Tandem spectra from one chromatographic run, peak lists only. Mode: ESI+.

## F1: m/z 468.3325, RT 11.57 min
115.966 8
162.981 5
180.989 24
336.759 5
449.836 5
466.536 100

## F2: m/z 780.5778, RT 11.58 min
99.080 28
117.091 55
157.104 46
157.123 36
175.133 50
233.178 31
313.199 25
380.248 33
380.748 26
389.250 51
409.266 65
438.288 69
438.791 30
447.291 59
467.312 99
467.811 42
496.331 100
496.833 31
505.339 46
525.353 71
554.373 60
554.878 23
563.378 46
583.398 39
612.412 25
621.419 42
679.466 29
737.506 46

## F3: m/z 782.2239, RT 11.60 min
117.091 57
157.123 50
175.134 61
186.126 56
215.147 40
233.179 39
273.191 36
351.223 42
380.247 60
389.249 61
409.270 72
409.771 35
438.291 74
438.787 42
447.293 100
467.310 90
467.816 42
496.333 68
505.337 46
525.349 72
525.851 50
554.371 46
563.376 56
621.420 36
641.432 41
679.458 83
737.507 86
738.504 37

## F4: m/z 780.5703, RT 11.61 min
117.090 71
175.134 64
186.125 48
233.174 28
313.198 40
371.237 30
380.246 50
389.251 57
409.272 57
438.287 100
438.792 55
447.296 55
448.294 28
467.308 63
467.814 44
496.330 73
505.337 52
525.354 71
525.854 45
554.373 63
554.881 29
563.377 52
583.395 38
612.415 29
612.910 30
621.420 40
679.463 39
737.502 65

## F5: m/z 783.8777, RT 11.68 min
99.081 6
117.091 9
157.104 6
175.134 7
186.125 6
313.200 4
380.247 8
389.251 8
409.268 7
438.287 10
438.789 5
447.296 8
467.310 11
467.812 4
496.333 13
496.829 7
505.336 7
525.352 11
554.370 6
554.878 4
563.376 8
583.390 8
612.417 4
621.418 6
679.462 8
737.505 7
738.502 4
783.876 100

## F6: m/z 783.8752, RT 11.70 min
99.081 4
117.092 7
157.123 4
175.134 5
186.123 6
371.242 4
380.248 7
389.253 6
409.263 8
409.768 3
438.286 13
438.793 5
447.292 7
467.310 13
467.808 5
496.332 9
505.334 8
525.350 9
525.852 5
554.372 7
554.876 6
563.380 4
583.392 6
583.900 3
621.418 7
679.456 7
737.497 4
783.877 100

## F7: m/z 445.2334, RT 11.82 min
105.036 4
177.028 8
179.069 10
259.035 5
315.102 6
333.105 7
337.108 12
343.170 4
389.165 15
390.181 5
443.334 100
445.234 32

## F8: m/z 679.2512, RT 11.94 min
337.105 37
338.107 7
365.137 100
366.139 18
367.143 2

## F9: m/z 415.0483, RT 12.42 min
81.032 2
105.034 28
106.038 3
148.988 2
149.060 100
150.063 9
150.984 7
168.993 10
182.975 2
195.013 8
212.984 12
213.985 2
220.986 4
230.995 6
239.001 12
265.015 4
283.025 30
284.034 2

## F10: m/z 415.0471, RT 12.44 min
77.040 2
105.034 42
149.060 100
150.063 9
150.985 12
151.990 3
168.993 5
176.999 4
194.975 2
195.012 7
212.985 14
220.992 3
230.994 4
238.916 2
239.001 20
257.012 3
265.014 3
283.027 29
284.032 2
343.028 2
369.050 3
415.048 3

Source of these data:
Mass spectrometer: maXis
Sample: run type: blank; method: C18 RP-UPLC maXis Impact positive mode
